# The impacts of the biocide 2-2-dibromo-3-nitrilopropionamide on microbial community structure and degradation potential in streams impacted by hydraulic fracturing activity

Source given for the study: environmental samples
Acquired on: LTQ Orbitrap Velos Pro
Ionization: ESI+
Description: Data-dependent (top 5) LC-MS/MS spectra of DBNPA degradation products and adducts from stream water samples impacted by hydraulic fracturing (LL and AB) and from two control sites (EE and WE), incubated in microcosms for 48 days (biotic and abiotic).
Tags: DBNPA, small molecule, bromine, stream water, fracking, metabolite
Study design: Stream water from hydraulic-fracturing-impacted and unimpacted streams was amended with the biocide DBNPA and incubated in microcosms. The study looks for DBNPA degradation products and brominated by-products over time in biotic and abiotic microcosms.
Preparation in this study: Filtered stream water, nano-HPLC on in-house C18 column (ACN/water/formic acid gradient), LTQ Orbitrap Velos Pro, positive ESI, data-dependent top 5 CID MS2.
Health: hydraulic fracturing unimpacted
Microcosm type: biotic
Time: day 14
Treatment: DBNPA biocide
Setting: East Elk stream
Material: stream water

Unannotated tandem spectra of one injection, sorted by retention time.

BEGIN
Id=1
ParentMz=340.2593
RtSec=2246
(276.7278 999)
(331.2537 651)
(210.1490 245)
(227.1755 178)
(330.7621 164)
(322.0347 158)
(277.2295 107)
(331.7554 66)
(228.1594 53)
(267.7225 53)
(209.1651 46)
(322.2490 39)
(330.2463 39)
END

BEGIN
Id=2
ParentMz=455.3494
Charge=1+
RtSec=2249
(436.3362 999)
(455.3494 925)
(337.2315 277)
(209.1650 277)
(210.1682 260)
(437.3392 128)
(418.3259 102)
(336.2283 101)
(226.1914 93)
(227.1949 87)
(210.1490 77)
(211.1522 77)
(327.2838 52)
(344.3103 24)
END

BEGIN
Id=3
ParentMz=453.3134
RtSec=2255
(435.3338 999)
(336.2287 158)
(209.1653 147)
(226.1918 78)
(210.1493 47)
(417.3235 40)
(343.3073 22)
(436.3377 21)
END

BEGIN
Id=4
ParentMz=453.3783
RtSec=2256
(435.3331 999)
(336.2282 140)
(209.1650 132)
(226.1915 66)
(210.1490 42)
(417.3228 36)
END

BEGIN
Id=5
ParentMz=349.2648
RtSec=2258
(340.2592 999)
(340.7609 470)
(276.7278 375)
(321.0506 228)
(322.0346 143)
(277.2295 107)
(343.3064 67)
(303.0401 65)
(210.1489 63)
(227.1755 60)
(331.2541 50)
(331.0714 47)
(285.2410 41)
(337.2122 35)
END

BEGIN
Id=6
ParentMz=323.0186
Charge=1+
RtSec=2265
(323.0186 999)
(295.0237 989)
(304.0241 919)
(251.0339 701)
(305.0275 191)
(223.0390 79)
(267.0290 24)
END

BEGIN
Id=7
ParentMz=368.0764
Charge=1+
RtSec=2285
(351.0694 999)
(350.0661 616)
(337.2122 150)
END

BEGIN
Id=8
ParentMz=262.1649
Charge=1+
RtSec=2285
(239.1544 999)
(120.0236 527)
(198.1770 184)
(247.8944 106)
(200.9181 105)
(253.0569 84)
(136.0056 74)
(197.1944 67)
(149.8659 65)
(237.7553 63)
(157.8146 59)
(73.0009 55)
(70.0198 55)
(143.1381 55)
END

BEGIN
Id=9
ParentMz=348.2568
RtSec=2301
(339.2516 999)
(321.0507 183)
(275.7201 166)
(284.7253 79)
(330.2465 54)
(303.0401 50)
(331.0713 37)
(267.8665 28)
(339.7539 26)
END

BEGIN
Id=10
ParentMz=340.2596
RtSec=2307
(276.7278 999)
(331.2542 561)
(210.1490 261)
(227.1755 174)
(322.0347 151)
(277.2296 105)
(331.7556 55)
(228.1596 51)
(209.1650 47)
(330.2465 32)
(275.7201 32)
(322.2488 31)
(330.7493 30)
(267.7227 26)
END

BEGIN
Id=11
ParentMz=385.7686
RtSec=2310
(368.0766 999)
(350.0661 132)
(362.7384 30)
(367.0929 24)
(369.2183 24)
(369.2368 23)
END

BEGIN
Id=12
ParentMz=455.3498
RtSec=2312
(436.3363 999)
(455.3496 523)
(337.2316 210)
(209.1650 198)
(210.1682 195)
(437.3393 141)
(336.2283 77)
(418.3260 73)
(227.1949 71)
(226.1915 70)
(211.1522 54)
(210.1490 54)
(327.2839 34)
END

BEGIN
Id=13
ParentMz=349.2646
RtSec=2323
(321.0506 999)
(340.2592 990)
(303.0400 286)
(331.0712 199)
(276.7278 139)
(339.7532 57)
(267.8665 29)
(343.3065 24)
(340.7609 24)
(331.2537 20)
(339.2516 20)
END

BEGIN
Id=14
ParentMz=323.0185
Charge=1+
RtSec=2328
(323.0186 999)
(295.0237 846)
(304.0240 752)
(251.0339 648)
(305.0275 172)
(223.0390 70)
(267.0290 20)
END

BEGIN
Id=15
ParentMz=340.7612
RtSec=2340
(276.7278 999)
(331.2541 871)
(210.1490 292)
(331.7556 260)
(277.2295 256)
(227.1756 190)
(322.0347 80)
(209.1649 74)
(267.7225 60)
(228.1595 60)
(211.1521 28)
(322.2491 27)
(268.2244 22)
END

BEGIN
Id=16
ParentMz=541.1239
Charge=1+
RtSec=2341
(201.1022 999)
(202.1055 684)
(524.1170 615)
(523.1126 34)
(524.3455 33)
END

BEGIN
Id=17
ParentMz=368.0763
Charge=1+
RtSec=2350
(351.0693 999)
(350.0661 786)
(337.2122 195)
END

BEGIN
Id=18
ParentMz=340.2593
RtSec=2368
(276.7278 999)
(331.2541 692)
(210.1490 258)
(322.0348 211)
(227.1755 165)
(228.1595 51)
(277.2296 49)
(209.1651 43)
(267.7226 40)
(322.2491 21)
END

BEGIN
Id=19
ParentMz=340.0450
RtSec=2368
(276.7278 999)
(331.2540 638)
(210.1490 227)
(322.0348 180)
(227.1756 178)
(228.1595 54)
(209.1650 44)
(267.7226 37)
(322.2491 27)
END

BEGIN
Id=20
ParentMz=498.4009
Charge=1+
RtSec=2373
(481.3405 999)
(481.3037 285)
(481.1047 226)
(337.2134 221)
(355.2238 132)
(454.3489 102)
(481.7383 102)
(255.1713 97)
(480.9871 73)
(354.2412 66)
(159.0922 66)
(382.2374 63)
(463.2944 62)
(481.3810 57)
END

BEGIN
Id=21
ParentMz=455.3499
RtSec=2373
(436.3362 999)
(209.1650 196)
(337.2316 193)
(437.3392 189)
(210.1682 185)
(227.1949 66)
(336.2282 65)
(418.3259 64)
(226.1914 62)
(210.1488 47)
(211.1522 45)
(455.3496 43)
(327.2838 29)
(338.2341 24)
END

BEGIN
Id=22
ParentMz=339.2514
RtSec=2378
(330.7384 999)
(290.7071 536)
(282.1939 145)
(330.2466 102)
(267.2068 56)
(275.7200 49)
(210.1489 30)
(227.1754 26)
END

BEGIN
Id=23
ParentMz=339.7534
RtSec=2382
(330.7383 999)
(290.7071 619)
(331.2399 189)
(282.1937 138)
(330.2465 117)
(291.2088 98)
(322.0346 55)
(275.7201 54)
(307.2015 45)
(267.2067 41)
(210.1489 34)
(282.6955 32)
(227.1756 31)
(276.7276 28)
END

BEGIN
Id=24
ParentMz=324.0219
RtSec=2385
(305.0274 999)
(295.0237 419)
(324.0222 410)
(251.0339 315)
(223.0390 32)
END

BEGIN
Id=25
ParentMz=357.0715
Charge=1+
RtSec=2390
(341.0485 999)
(250.1542 664)
(340.0455 389)
(120.0236 364)
(323.0389 187)
(216.1235 179)
(291.1929 169)
(316.8010 139)
(334.8107 124)
(340.0820 95)
(175.0022 77)
(268.9944 65)
(348.2544 56)
(317.0555 55)
END

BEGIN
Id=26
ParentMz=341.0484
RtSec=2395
(276.7278 999)
(331.2541 612)
(210.1490 302)
(277.2294 287)
(331.7556 205)
(227.1755 200)
(228.1595 55)
(209.1649 55)
(267.7227 36)
(322.0348 30)
(211.1522 30)
(322.2489 22)
END

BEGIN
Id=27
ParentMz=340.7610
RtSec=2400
(276.7277 999)
(331.2540 649)
(210.1489 288)
(277.2295 259)
(331.7555 196)
(227.1755 189)
(322.0345 89)
(228.1595 59)
(209.1649 50)
(267.7226 30)
(211.1522 26)
END

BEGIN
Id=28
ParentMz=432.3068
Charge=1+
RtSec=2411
(414.0785 999)
(387.0904 996)
(414.0632 911)
(320.9191 788)
(322.9161 654)
(120.0238 181)
(208.9529 179)
(210.9505 175)
(415.0655 149)
(414.1452 129)
(318.9221 122)
(386.0869 112)
(321.9221 105)
(390.9771 94)
END

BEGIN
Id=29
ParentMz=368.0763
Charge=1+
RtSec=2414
(351.0693 999)
(350.0661 888)
(337.2122 632)
(210.1490 46)
(228.1595 31)
(242.1752 30)
END

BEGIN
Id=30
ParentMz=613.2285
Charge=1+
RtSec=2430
(568.1721 999)
(505.1028 846)
(594.4224 303)
(590.3623 209)
(590.8626 163)
(413.0762 130)
(337.2106 111)
(595.0963 105)
(595.4355 87)
(453.3436 87)
(524.7160 81)
(604.3829 77)
(460.7108 76)
(416.3471 70)
END

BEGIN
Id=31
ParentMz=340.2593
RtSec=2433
(276.7277 999)
(331.2540 663)
(210.1490 257)
(227.1755 175)
(330.7480 120)
(330.2464 102)
(322.0347 67)
(228.1594 59)
(277.2295 51)
(209.1649 44)
(267.7227 32)
(331.7555 28)
(322.2488 24)
END

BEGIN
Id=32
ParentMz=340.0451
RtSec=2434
(276.7277 999)
(331.2540 623)
(210.1489 232)
(330.2464 208)
(227.1755 192)
(330.7480 118)
(228.1594 54)
(322.0346 48)
(209.1649 40)
(267.7225 36)
(322.2488 25)
(266.7148 22)
END

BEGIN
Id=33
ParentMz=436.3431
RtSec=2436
(336.2281 999)
(337.2316 543)
(226.1914 509)
(417.3224 335)
(418.3255 270)
(209.1649 255)
(210.1489 171)
(227.1948 140)
(210.1682 77)
(211.1522 53)
(335.2444 49)
(326.2803 48)
(228.1594 47)
(166.1592 29)
END

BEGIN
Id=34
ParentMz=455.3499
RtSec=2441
(436.3363 999)
(437.3394 217)
(210.1683 191)
(209.1650 188)
(337.2318 167)
(336.2284 66)
(226.1915 61)
(418.3259 58)
(227.1949 56)
(211.1523 43)
(210.1490 42)
(327.2840 26)
(338.2340 24)
END

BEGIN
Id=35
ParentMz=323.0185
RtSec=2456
(304.0240 999)
(323.0186 204)
(305.0274 197)
(295.0237 141)
(251.0339 102)
END

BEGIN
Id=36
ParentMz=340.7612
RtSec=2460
(276.7277 999)
(331.2540 623)
(210.1489 308)
(277.2295 274)
(227.1755 203)
(331.7556 195)
(228.1595 57)
(209.1649 42)
(267.7225 36)
(211.1522 30)
(322.2491 24)
(322.0349 23)
END

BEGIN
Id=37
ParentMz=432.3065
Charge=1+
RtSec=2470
(387.0907 999)
(414.0797 611)
(320.9194 481)
(322.9162 261)
(210.9500 140)
(386.0882 138)
(120.0235 137)
(387.1796 134)
(208.9529 104)
(318.9217 87)
(415.0670 70)
(321.9211 56)
(391.0151 47)
(414.1448 45)
END

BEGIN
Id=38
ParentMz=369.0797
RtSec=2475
(350.0660 999)
(351.0693 754)
(337.2122 547)
(210.1489 49)
(242.1751 33)
(228.1595 26)
(227.1756 26)
END

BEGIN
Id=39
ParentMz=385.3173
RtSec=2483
(368.0766 999)
(353.2070 236)
(367.2223 87)
(367.0917 75)
(240.1596 64)
(357.0594 56)
(120.0236 44)
(350.0667 38)
(335.1970 37)
(226.1438 31)
(234.1770 22)
(313.0969 21)
(357.0881 21)
END

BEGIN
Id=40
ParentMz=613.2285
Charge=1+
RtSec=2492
(590.3604 999)
(589.8585 242)
(590.8612 190)
(505.1025 135)
(594.4205 71)
(201.1030 33)
(199.0336 31)
(405.3858 30)
(437.3022 29)
(224.7482 29)
(193.9211 29)
(569.9680 28)
(194.8205 28)
(245.9259 28)
END

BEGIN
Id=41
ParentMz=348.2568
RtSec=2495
(339.7435 999)
(321.0507 393)
(339.2516 374)
(290.7071 150)
(276.2121 113)
(303.0401 107)
(330.7384 82)
(331.0714 79)
(282.1938 50)
(267.8662 43)
(284.7252 39)
(226.1438 36)
(338.7464 26)
(340.2447 25)
END

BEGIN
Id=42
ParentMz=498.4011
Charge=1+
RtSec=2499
(482.3245 999)
(481.3406 420)
(337.2142 219)
(354.2401 203)
(481.1048 178)
(467.3251 132)
(372.2884 115)
(244.2032 101)
(481.3046 77)
(480.9876 71)
(454.3494 60)
(482.1112 58)
(387.2450 56)
(481.7367 50)
END

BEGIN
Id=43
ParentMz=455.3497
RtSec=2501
(436.3364 999)
(437.3393 399)
(210.1683 236)
(209.1650 232)
(337.2317 203)
(226.1915 75)
(336.2281 67)
(227.1950 66)
(418.3258 63)
(210.1488 55)
(211.1522 50)
(338.2344 45)
(327.2837 23)
(435.3331 23)
END

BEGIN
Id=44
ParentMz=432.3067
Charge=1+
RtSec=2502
(320.9192 999)
(322.9161 821)
(210.9502 265)
(208.9533 146)
(318.9225 121)
(415.2077 106)
(415.0814 83)
(321.9224 53)
(120.0237 42)
(209.1648 37)
(241.1560 35)
(354.8953 32)
(109.0270 29)
(323.2477 28)
END

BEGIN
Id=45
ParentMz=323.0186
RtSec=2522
(304.0241 999)
(323.0187 291)
(305.0275 220)
(295.0238 214)
(251.0340 170)
END

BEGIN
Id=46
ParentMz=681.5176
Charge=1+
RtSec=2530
(681.5197 999)
(662.5065 413)
(436.3378 326)
(663.5098 195)
(435.3346 177)
(336.2293 99)
(337.2326 91)
(453.3650 82)
(209.1656 77)
(553.4531 58)
(644.4961 56)
(437.3411 55)
(454.3478 54)
(326.2813 53)
END

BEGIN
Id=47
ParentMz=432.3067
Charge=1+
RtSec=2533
(414.0799 999)
(387.0906 776)
(320.9193 680)
(322.9160 503)
(210.9503 120)
(321.9225 77)
(415.0858 67)
(208.9533 66)
(276.7194 63)
(367.3686 62)
(274.0314 58)
(144.1261 57)
(386.0868 53)
(258.2949 51)
END

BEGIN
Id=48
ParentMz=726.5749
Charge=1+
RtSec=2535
(708.4735 999)
(682.4940 283)
(609.4042 160)
(690.4658 145)
(612.4867 94)
(664.4817 85)
(681.4603 82)
(338.2161 66)
(582.3951 57)
(371.9435 53)
(600.0441 52)
(690.6548 51)
(614.9702 50)
(437.9032 48)
END

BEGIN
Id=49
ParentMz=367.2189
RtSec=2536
(358.2136 999)
(358.7152 321)
(349.2087 144)
(245.1298 120)
(209.1649 92)
(349.7103 64)
(357.2173 52)
(236.1245 43)
(357.7182 36)
END

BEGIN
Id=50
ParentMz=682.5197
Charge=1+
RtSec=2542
(682.5206 999)
(663.5081 289)
(437.3398 210)
(436.3370 190)
(664.5107 117)
(337.2320 89)
(435.3337 77)
(336.2285 57)
(338.2345 55)
(327.2841 54)
(454.3677 53)
(209.1652 52)
(210.1684 46)
(554.4541 45)
END

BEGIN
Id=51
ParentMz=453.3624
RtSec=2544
(435.3329 999)
(209.1649 287)
(336.2280 231)
(226.1914 123)
(434.3490 91)
(210.1489 63)
(343.3067 42)
(227.1754 37)
(417.3224 34)
(228.1593 27)
(210.1681 21)
(337.2312 20)
END

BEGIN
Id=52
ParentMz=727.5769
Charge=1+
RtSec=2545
(709.4850 999)
(502.2603 380)
(683.5046 211)
(710.4189 202)
(386.1291 171)
(612.2961 165)
(691.4736 155)
(608.4015 146)
(498.3647 131)
(580.4087 70)
(673.4622 70)
(638.4874 59)
(337.2129 55)
(682.4706 51)
END

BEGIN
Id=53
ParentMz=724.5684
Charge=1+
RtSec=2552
(707.4729 999)
(681.4941 222)
(689.4623 163)
(608.4043 137)
(337.2141 76)
(680.4594 69)
(498.3664 64)
(671.4503 63)
(669.4583 54)
(663.4844 52)
(580.4086 48)
(611.4885 47)
(354.2400 46)
(594.3887 45)
END

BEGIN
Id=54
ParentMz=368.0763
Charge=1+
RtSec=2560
(350.0661 999)
(359.2144 929)
(351.0693 635)
(359.7157 349)
(360.2118 247)
(246.1301 39)
(350.2103 38)
(209.1650 38)
(304.6876 29)
(337.2121 27)
(322.0350 25)
(350.7103 21)
END

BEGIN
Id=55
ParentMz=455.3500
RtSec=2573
(436.3364 999)
(437.3391 335)
(210.1683 230)
(209.1650 226)
(337.2316 201)
(226.1914 66)
(227.1949 66)
(336.2283 64)
(418.3259 60)
(211.1521 50)
(210.1489 45)
(338.2342 41)
(327.2839 27)
(211.1715 22)
END

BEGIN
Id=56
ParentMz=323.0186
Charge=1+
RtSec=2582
(304.0240 999)
(305.0275 249)
(323.0186 236)
(295.0237 236)
(251.0339 178)
END

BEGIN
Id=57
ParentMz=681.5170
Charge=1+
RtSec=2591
(681.5190 999)
(662.5060 691)
(663.5092 345)
(436.3375 298)
(435.3343 163)
(336.2291 99)
(453.3646 93)
(337.2323 88)
(209.1655 78)
(644.4958 69)
(563.4007 60)
(454.3475 57)
(553.4526 54)
(452.3608 51)
END

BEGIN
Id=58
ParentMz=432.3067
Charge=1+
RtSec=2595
(414.0801 999)
(320.9193 429)
(322.9162 314)
(387.0906 261)
(387.1340 124)
(210.9503 106)
(321.9229 65)
(120.0235 57)
(414.1465 57)
(208.9535 52)
(318.9221 49)
(387.1785 36)
(386.0873 30)
(415.0816 25)
END

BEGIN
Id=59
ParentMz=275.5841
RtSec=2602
(201.1023 999)
(204.0445 284)
(200.0945 139)
(267.0805 132)
(108.0445 118)
(247.0499 99)
(202.1055 98)
(248.0344 69)
(253.0638 55)
(232.0389 53)
(120.0237 51)
(220.0398 41)
(247.0263 27)
(257.9288 26)
END

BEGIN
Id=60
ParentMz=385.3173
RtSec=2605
(368.0765 999)
(367.0925 116)
(353.2073 92)
(367.2231 54)
(375.7592 54)
(334.7280 44)
(350.0659 44)
(313.0969 35)
(357.0585 32)
(120.0236 32)
(340.2599 30)
(202.0494 23)
(335.2283 22)
(240.1601 21)
END

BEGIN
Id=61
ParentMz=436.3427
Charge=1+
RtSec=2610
(336.2281 999)
(226.1915 498)
(337.2314 422)
(417.3224 348)
(209.1649 237)
(210.1490 228)
(418.3257 194)
(227.1948 122)
(210.1682 66)
(335.2441 52)
(211.1523 45)
(228.1594 44)
(309.2535 42)
(326.2804 39)
END

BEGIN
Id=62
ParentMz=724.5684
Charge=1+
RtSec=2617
(707.4705 999)
(689.4613 186)
(681.4927 138)
(594.3840 85)
(663.4844 66)
(671.4498 65)
(337.2128 62)
(471.3587 50)
(288.1898 49)
(680.4219 46)
(580.4078 45)
(387.8562 41)
(589.8691 41)
(264.0946 40)
END

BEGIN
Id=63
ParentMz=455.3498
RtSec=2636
(436.3365 999)
(437.3392 582)
(210.1682 257)
(209.1649 249)
(337.2316 221)
(336.2282 80)
(227.1949 75)
(226.1915 72)
(418.3259 62)
(338.2340 62)
(211.1521 57)
(210.1489 52)
(435.3329 33)
(327.2835 32)
END

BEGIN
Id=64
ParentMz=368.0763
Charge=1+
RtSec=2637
(350.0660 999)
(351.0693 947)
(337.2122 571)
(359.2142 59)
(210.1489 54)
(242.1750 29)
(228.1595 26)
(359.7159 26)
END

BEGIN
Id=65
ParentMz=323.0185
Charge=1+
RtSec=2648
(304.0241 999)
(295.0238 239)
(305.0275 234)
(323.0187 233)
(251.0340 185)
END

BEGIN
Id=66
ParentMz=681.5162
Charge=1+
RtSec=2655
(681.5190 999)
(662.5059 829)
(663.5091 364)
(436.3375 267)
(435.3342 135)
(453.3644 86)
(336.2289 85)
(337.2322 80)
(644.4957 68)
(209.1655 62)
(563.4006 61)
(553.4529 53)
(454.3474 47)
(452.3607 46)
END

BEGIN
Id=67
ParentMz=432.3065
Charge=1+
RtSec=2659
(414.0802 999)
(387.0904 569)
(320.9192 237)
(322.9165 169)
(386.0872 89)
(387.1791 80)
(414.1472 42)
(423.8072 32)
(210.9505 32)
(318.9225 30)
(120.0234 29)
(387.1290 28)
(387.1351 28)
(414.1217 27)
END

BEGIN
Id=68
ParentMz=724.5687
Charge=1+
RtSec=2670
(524.1197 999)
(523.1160 332)
(506.1090 195)
(706.4564 108)
(505.1031 101)
(706.2059 83)
(631.1615 61)
(678.4961 48)
(679.4116 42)
(680.6860 36)
(698.9073 36)
(214.9736 34)
(326.2864 33)
(622.4537 30)
END

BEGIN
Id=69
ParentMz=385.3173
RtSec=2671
(368.0766 999)
(367.0916 137)
(175.0027 82)
(357.0595 72)
(353.2059 57)
(350.0659 53)
(334.7271 47)
(313.0976 44)
(120.0237 44)
(357.0876 38)
(210.0788 28)
END

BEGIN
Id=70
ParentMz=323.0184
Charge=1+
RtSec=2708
(304.0241 999)
(295.0238 246)
(305.0275 240)
(323.0187 215)
(251.0340 185)
END

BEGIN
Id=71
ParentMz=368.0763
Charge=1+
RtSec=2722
(351.0693 999)
(350.0660 994)
(337.2122 505)
(359.2143 72)
(210.1489 46)
(359.7155 30)
(242.1752 29)
(228.1595 22)
(360.2118 21)
END

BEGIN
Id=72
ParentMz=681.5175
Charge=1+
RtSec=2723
(681.5185 999)
(662.5054 906)
(663.5085 360)
(436.3372 253)
(435.3338 134)
(453.3639 96)
(336.2287 86)
(337.2320 81)
(644.4952 76)
(209.1653 62)
(563.4003 60)
(553.4523 54)
(454.3472 48)
(327.2843 46)
END

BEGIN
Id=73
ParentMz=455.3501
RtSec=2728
(436.3363 999)
(437.3392 424)
(210.1683 249)
(209.1650 224)
(337.2317 198)
(445.8426 98)
(336.2282 80)
(226.1915 69)
(210.1490 65)
(227.1949 64)
(418.3259 62)
(211.1523 58)
(338.2343 51)
(327.2812 39)
END

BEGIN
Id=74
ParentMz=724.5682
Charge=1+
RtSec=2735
(524.1201 999)
(523.1157 415)
(506.1082 301)
(505.1062 174)
(706.4943 131)
(679.4150 129)
(384.1726 84)
(677.4989 69)
(714.5259 68)
(678.5026 67)
(486.3930 61)
(606.7533 60)
(682.5581 60)
(546.1255 58)
END

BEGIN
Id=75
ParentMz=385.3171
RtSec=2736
(368.0765 999)
(357.0587 163)
(367.0919 121)
(175.0025 93)
(350.0655 92)
(334.7278 75)
(353.2073 60)
(120.0238 59)
(313.0973 39)
(357.0865 32)
(277.0033 30)
(210.0788 28)
(367.2241 27)
END

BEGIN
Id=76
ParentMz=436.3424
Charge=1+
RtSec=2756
(336.2281 999)
(337.2313 450)
(226.1914 426)
(417.3224 295)
(210.1489 258)
(209.1649 244)
(418.3256 215)
(227.1949 120)
(210.1682 64)
(228.1594 54)
(335.2444 41)
(211.1521 38)
(182.1540 29)
(326.2803 29)
END

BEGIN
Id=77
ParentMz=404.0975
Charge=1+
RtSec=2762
(371.2445 999)
(372.2470 761)
(386.0678 531)
(120.0238 197)
(386.2798 184)
(339.2191 178)
(370.2428 171)
(395.2781 170)
(359.0603 131)
(385.0822 119)
(338.2166 91)
(136.0060 83)
(395.0320 74)
(386.2354 72)
END

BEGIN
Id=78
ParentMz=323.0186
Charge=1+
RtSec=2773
(304.0241 999)
(295.0238 270)
(305.0276 233)
(323.0187 232)
(251.0340 191)
(223.0390 24)
END

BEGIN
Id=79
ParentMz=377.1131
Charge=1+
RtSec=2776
(349.0817 999)
(331.0713 192)
(321.0507 144)
(303.0397 26)
END

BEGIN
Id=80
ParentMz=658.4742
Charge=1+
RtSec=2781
(523.1158 999)
(641.1676 358)
(505.1049 335)
(623.1099 198)
(201.1026 159)
(550.1622 119)
(641.3847 105)
(641.4738 82)
(337.2108 73)
(649.1099 70)
(581.0354 70)
(304.0227 63)
(266.2442 61)
(453.3406 60)
END

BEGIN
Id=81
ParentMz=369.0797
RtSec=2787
(350.0660 999)
(351.0693 766)
(337.2122 659)
(210.1490 66)
(359.2140 34)
(242.1752 30)
(228.1594 30)
(227.1756 22)
(322.0349 20)
END

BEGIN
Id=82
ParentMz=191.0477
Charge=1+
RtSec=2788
(145.9900 999)
(175.0489 444)
(144.9822 206)
(129.9586 197)
(145.0270 119)
(116.9872 79)
(164.0002 54)
(120.0239 49)
(163.0506 47)
(119.0114 41)
(175.9636 40)
(116.9959 38)
(163.0376 37)
(146.9974 36)
END

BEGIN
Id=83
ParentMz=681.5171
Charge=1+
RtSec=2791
(662.5057 999)
(681.5188 693)
(663.5090 304)
(436.3374 224)
(435.3340 118)
(453.3642 79)
(337.2321 76)
(336.2289 75)
(644.4954 72)
(563.4005 60)
(209.1654 54)
(553.4525 44)
(454.3474 42)
(452.3606 39)
END

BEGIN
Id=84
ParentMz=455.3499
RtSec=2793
(436.3363 999)
(437.3391 553)
(210.1682 252)
(209.1649 242)
(337.2316 202)
(336.2281 75)
(226.1914 75)
(227.1949 67)
(338.2345 63)
(418.3260 61)
(211.1523 58)
(210.1488 57)
(445.8410 34)
(435.3324 33)
END

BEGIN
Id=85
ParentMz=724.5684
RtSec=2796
(524.1196 999)
(523.1163 383)
(506.1089 340)
(505.1060 133)
(706.2057 58)
(616.1748 48)
(679.4113 21)
END

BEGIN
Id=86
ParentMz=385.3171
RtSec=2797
(368.0767 999)
(175.0026 107)
(367.0918 101)
(357.0589 79)
(334.7274 64)
(350.0664 52)
(353.2072 45)
(120.0236 26)
(210.0793 25)
(335.2289 22)
(313.0954 21)
END

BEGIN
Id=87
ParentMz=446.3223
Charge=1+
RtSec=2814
(429.0714 999)
(428.0621 311)
(430.0906 185)
(347.8492 183)
(401.1755 168)
(120.0236 85)
(219.9064 47)
(243.0773 47)
(401.0941 47)
(371.6935 45)
(402.1838 44)
(289.0905 43)
(295.2457 42)
(173.1156 41)
END

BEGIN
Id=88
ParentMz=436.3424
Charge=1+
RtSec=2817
(336.2282 999)
(337.2315 586)
(226.1915 480)
(417.3224 320)
(418.3257 260)
(209.1649 240)
(210.1490 224)
(227.1948 178)
(210.1682 77)
(211.1523 61)
(228.1593 49)
(335.2442 45)
(309.2536 38)
(326.2802 33)
END

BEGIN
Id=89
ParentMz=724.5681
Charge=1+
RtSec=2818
(525.1198 999)
(524.1171 557)
(507.1091 296)
(523.1139 184)
(506.1066 166)
(707.4687 138)
(710.2484 73)
(707.1468 53)
(371.4039 52)
(580.2526 48)
(334.7308 48)
(328.9257 48)
(228.1800 47)
(294.9694 47)
END

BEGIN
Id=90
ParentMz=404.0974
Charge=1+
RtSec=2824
(371.2444 999)
(372.2469 675)
(386.0670 226)
(394.7859 169)
(339.2181 155)
(370.2419 153)
(340.2206 83)
(338.2153 83)
(120.0238 54)
(359.0580 53)
(385.0801 41)
(331.2520 39)
(385.2618 33)
(386.2660 31)
END

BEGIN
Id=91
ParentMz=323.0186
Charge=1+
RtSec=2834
(304.0241 999)
(305.0276 250)
(295.0237 180)
(323.0187 156)
(251.0339 133)
END
